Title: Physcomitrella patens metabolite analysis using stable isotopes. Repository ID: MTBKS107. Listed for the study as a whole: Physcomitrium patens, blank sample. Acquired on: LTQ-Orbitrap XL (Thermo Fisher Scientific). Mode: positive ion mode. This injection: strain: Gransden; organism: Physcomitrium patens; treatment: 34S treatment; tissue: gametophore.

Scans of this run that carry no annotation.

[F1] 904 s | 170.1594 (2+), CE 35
mz,intensity
252.202,100
280.278,36
58.988,35
58.022,23
60.042,21
253.197,20
140.672,11
238.248,10
266.351,7
281.220,6
210.204,5
182.244,4
282.196,3

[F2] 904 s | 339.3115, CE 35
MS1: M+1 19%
mz,intensity
280.197,100
210.175,52
252.331,8

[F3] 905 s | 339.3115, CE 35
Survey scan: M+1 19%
mz,intensity
281.256,100
211.218,37
210.178,28

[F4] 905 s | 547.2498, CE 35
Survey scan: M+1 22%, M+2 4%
mz,intensity
381.907,100
220.143,29

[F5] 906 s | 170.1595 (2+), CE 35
mz,intensity
252.261,100
59.057,32
280.259,31
58.013,23
60.014,20
253.358,14
140.712,13
238.234,11
266.245,8
281.275,7
210.201,5
282.239,3

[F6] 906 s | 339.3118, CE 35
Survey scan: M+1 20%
mz,intensity
280.242,100
210.176,49
252.353,8

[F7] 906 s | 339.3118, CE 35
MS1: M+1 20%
mz,intensity
281.255,100
211.234,36
210.163,27
280.253,25

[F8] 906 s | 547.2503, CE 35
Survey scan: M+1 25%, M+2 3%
mz,intensity
381.901,100
220.122,31
381.248,9

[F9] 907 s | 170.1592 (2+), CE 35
mz,intensity
252.270,100
59.057,32
280.276,29
58.016,22
60.019,19
253.266,15
140.603,11
238.209,9
266.252,9
281.240,9
210.320,5
182.087,3

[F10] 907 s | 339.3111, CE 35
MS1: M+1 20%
mz,intensity
280.226,100
210.204,48
252.302,8

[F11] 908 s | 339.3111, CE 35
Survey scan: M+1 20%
mz,intensity
281.269,100
211.225,32
210.249,26
280.238,23
253.287,7

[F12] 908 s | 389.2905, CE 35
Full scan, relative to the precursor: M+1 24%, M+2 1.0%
mz,intensity
330.240,100
260.203,58
302.270,12

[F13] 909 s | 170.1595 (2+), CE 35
mz,intensity
252.287,100
59.041,33
280.251,28
58.038,25
60.073,17
253.250,14
140.738,10
238.333,10
281.333,8
266.235,7
210.249,5
112.779,3
282.299,3

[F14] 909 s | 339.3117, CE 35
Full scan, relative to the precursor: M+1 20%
mz,intensity
280.259,100
210.160,48
252.262,7

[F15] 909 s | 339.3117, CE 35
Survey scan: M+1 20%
mz,intensity
281.284,100
211.229,33
210.244,28

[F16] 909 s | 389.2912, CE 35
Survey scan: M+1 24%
mz,intensity
330.241,100
260.176,49
302.263,10

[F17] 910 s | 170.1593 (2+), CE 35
mz,intensity
252.234,100
280.292,35
59.009,34
58.034,26
59.999,20
253.205,18
140.691,12
238.244,11
266.206,8
281.313,6
210.179,6
182.123,3

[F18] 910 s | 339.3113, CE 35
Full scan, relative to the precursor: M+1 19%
mz,intensity
280.281,100
210.169,47
252.355,8

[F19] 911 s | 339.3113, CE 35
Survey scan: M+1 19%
mz,intensity
281.226,100
211.264,41
210.201,27

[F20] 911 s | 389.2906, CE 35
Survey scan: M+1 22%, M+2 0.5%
mz,intensity
330.391,100
260.185,51
329.787,11
302.245,10

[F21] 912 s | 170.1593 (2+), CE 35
mz,intensity
252.217,100
58.987,34
280.298,30
58.029,23
60.018,20
253.243,17
238.162,12
140.604,10
281.193,8
266.253,7
210.218,5
182.237,4
282.269,4

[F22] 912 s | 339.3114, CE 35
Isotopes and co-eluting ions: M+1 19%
mz,intensity
280.232,100
210.169,47
252.289,8

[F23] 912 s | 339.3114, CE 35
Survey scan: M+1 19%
mz,intensity
281.296,100
211.217,36
210.220,28
253.289,8

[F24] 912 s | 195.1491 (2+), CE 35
mz,intensity
106.991,100
224.262,79
288.299,74
302.220,62
126.152,28
330.252,27
58.047,21
59.089,18
303.318,18
232.276,16
289.227,14
331.412,11
225.245,9
60.064,9
108.035,8
217.246,8
318.425,8
260.102,5

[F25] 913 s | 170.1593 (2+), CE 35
mz,intensity
252.272,100
59.041,35
280.252,32
58.022,24
60.111,20
253.267,16
140.717,14
238.210,10
281.198,9
266.206,6
210.091,5
282.219,4
182.158,4

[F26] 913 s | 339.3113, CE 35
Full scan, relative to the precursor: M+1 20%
mz,intensity
280.291,100
210.183,50
252.270,7

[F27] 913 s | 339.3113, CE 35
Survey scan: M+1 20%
mz,intensity
281.261,100
211.257,37
210.182,26

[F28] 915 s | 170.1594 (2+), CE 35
mz,intensity
252.221,100
59.009,34
280.290,29
59.999,21
58.051,21
253.235,16
238.260,13
140.601,9
281.242,9
266.276,8
210.178,5
182.126,4
282.309,4
141.295,3

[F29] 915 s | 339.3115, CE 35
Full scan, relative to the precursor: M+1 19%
mz,intensity
280.248,100
210.245,47
252.316,8

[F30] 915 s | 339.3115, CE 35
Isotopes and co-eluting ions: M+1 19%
mz,intensity
281.272,100
211.216,32
210.227,24
280.244,20
253.283,8

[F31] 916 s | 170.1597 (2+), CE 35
mz,intensity
252.203,100
280.259,32
59.009,32
58.082,23
59.993,21
253.218,19
238.214,16
140.672,13
281.190,9
266.209,6
210.263,5
282.313,4

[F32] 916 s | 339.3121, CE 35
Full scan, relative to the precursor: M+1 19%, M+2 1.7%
mz,intensity
280.292,100
210.185,45
252.344,6

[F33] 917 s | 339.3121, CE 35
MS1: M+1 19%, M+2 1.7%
mz,intensity
281.263,100
211.229,38
210.181,26
253.284,7

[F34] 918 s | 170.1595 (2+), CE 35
mz,intensity
252.235,100
280.248,37
59.056,35
238.229,29
58.057,27
60.004,21
253.303,18
140.698,13
266.285,7
210.236,6
282.254,5
182.136,5
281.304,5
239.258,3

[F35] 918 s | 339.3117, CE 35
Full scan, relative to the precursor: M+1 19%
mz,intensity
280.237,100
210.181,46
252.334,7

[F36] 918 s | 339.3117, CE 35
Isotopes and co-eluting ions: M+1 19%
mz,intensity
281.260,100
211.152,27
280.256,24
210.183,21
253.315,6

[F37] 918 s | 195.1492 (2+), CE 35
mz,intensity
288.188,100
107.045,82
224.229,66
126.107,32
289.223,19
302.359,15
59.102,14
58.029,13
225.209,10
318.272,8
330.256,8
108.038,6
331.216,4
232.274,4
303.315,3
72.155,3

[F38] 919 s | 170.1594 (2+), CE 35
mz,intensity
252.224,100
238.202,46
58.996,44
280.256,36
57.998,27
60.009,22
253.232,19
140.702,12
239.291,9
281.234,6
210.235,6
266.298,6
182.067,3
282.402,3

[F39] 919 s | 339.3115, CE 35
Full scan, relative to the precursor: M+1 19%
mz,intensity
280.313,100
210.180,37
252.286,6

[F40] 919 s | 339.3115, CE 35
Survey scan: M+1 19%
mz,intensity
281.277,100
280.236,25
211.250,23
210.249,22

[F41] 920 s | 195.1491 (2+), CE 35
mz,intensity
288.216,100
107.031,81
224.190,64
126.136,23
289.216,17
302.238,12
57.985,11
59.066,10
318.321,8
225.202,6
330.283,6
187.806,6
108.161,5
303.357,4
332.275,4
60.088,4
72.115,3

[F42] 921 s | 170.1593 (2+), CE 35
mz,intensity
252.247,100
238.258,80
59.042,53
280.273,40
58.026,38
253.216,18
60.037,18
239.363,13
140.614,9
266.246,9
281.272,8
282.335,5
112.814,4
225.241,4
182.179,3
210.201,3

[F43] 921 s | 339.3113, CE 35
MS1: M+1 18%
mz,intensity
280.309,100
210.164,34
252.281,6

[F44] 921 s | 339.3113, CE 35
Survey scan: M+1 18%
mz,intensity
281.260,100
280.253,35
211.181,24
210.197,22
253.316,6

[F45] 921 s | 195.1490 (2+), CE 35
mz,intensity
288.236,100
107.065,80
224.288,64
126.113,31
289.348,15
59.000,11
58.031,11
225.227,9
302.193,8
330.199,6
107.951,6
318.229,5
232.234,5

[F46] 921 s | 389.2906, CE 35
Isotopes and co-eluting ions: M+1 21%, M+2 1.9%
mz,intensity
330.239,100
260.229,7
302.315,5

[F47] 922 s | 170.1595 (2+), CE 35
mz,intensity
252.245,100
59.039,38
238.209,38
280.264,35
57.980,27
60.044,18
253.265,15
140.740,14
266.248,8
281.228,7
210.229,6
239.284,5
282.326,5
182.185,3

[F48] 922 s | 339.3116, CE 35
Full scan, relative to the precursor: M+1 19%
mz,intensity
280.264,100
210.189,40
252.288,6

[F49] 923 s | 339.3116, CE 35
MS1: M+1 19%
mz,intensity
281.276,100
211.198,29
280.257,21
210.157,20
253.305,6

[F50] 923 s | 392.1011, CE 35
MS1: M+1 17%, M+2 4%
mz,intensity
144.070,100
126.011,4

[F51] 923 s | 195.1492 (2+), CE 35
mz,intensity
288.145,100
106.987,75
224.223,59
126.085,31
289.214,19
58.987,12
57.997,12
302.337,11
225.238,9
108.026,6
318.279,6
330.278,5
232.189,4

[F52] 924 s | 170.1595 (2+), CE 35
mz,intensity
252.267,100
59.083,35
280.281,33
238.256,28
58.051,27
60.024,19
253.260,16
140.758,14
266.237,8
281.311,7
210.126,5
182.131,5
239.359,4

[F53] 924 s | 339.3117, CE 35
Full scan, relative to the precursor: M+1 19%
mz,intensity
280.276,100
210.186,43
252.261,7

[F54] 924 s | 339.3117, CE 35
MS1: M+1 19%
mz,intensity
281.248,100
211.220,27
210.235,22
280.249,20

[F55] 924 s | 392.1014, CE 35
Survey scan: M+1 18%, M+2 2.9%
mz,intensity
144.060,100
125.988,5
170.135,4

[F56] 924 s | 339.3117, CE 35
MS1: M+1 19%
mz,intensity
282.288,100
281.255,36
211.251,30
212.206,23
210.171,8
254.281,7
280.182,3

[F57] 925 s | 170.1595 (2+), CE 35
mz,intensity
252.218,100
59.038,34
280.299,28
58.048,24
238.233,22
60.027,18
253.233,16
140.702,12
266.216,8
281.233,7
239.245,4
210.216,4
282.185,4
182.170,3

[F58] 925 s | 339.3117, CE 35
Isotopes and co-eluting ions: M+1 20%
mz,intensity
280.205,100
210.231,44
252.336,7

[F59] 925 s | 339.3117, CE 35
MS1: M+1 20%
mz,intensity
281.275,100
211.178,31
210.167,21
280.231,21
253.275,7

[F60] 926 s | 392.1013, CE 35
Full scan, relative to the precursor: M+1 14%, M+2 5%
mz,intensity
144.042,100
170.131,6
126.002,4

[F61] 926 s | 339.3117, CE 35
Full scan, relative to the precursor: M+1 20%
mz,intensity
282.259,100
281.192,40
211.258,32
212.188,23
210.165,9
253.273,4

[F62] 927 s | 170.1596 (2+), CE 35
mz,intensity
252.198,100
59.032,33
280.282,31
58.046,25
238.233,23
60.008,18
253.253,15
140.692,13
266.208,8
281.226,7
210.124,5
282.317,4
182.171,4
239.208,4

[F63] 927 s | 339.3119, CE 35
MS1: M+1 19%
mz,intensity
280.255,100
210.280,46
252.285,8

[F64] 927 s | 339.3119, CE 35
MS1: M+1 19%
mz,intensity
281.268,100
211.208,33
210.256,26

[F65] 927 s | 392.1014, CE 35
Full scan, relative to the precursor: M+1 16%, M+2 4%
mz,intensity
144.032,100
126.027,5

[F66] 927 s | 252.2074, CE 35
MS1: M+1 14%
mz,intensity
154.127,100
86.121,26
138.159,21
234.251,9
99.135,8
181.171,6
98.018,6

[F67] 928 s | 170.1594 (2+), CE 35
mz,intensity
252.217,100
280.284,35
59.010,34
58.032,25
238.238,24
60.008,21
253.180,19
140.656,12
266.252,9
281.256,8
210.207,5
282.254,4
239.342,4
182.142,3

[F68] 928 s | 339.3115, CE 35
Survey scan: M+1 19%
mz,intensity
280.229,100
210.188,44

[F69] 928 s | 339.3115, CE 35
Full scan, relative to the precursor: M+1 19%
mz,intensity
281.256,100
210.190,22

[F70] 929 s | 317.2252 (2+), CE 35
mz,intensity
170.268,100

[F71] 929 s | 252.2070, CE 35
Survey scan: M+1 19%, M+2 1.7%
mz,intensity
154.053,100
167.156,27
86.043,26
138.129,17
140.105,14
234.290,7
99.059,6
181.210,5
98.085,4

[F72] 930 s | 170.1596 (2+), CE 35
mz,intensity
252.233,100
59.024,35
280.205,34
58.000,26
238.222,23
60.061,19
253.245,17
140.723,13
281.252,8
266.192,8
210.260,5
239.362,3
182.111,3
282.321,3

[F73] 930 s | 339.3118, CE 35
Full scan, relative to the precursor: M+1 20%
mz,intensity
280.238,100
210.142,48
252.315,7

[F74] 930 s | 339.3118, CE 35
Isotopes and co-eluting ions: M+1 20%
mz,intensity
281.297,100
211.205,34
210.222,26
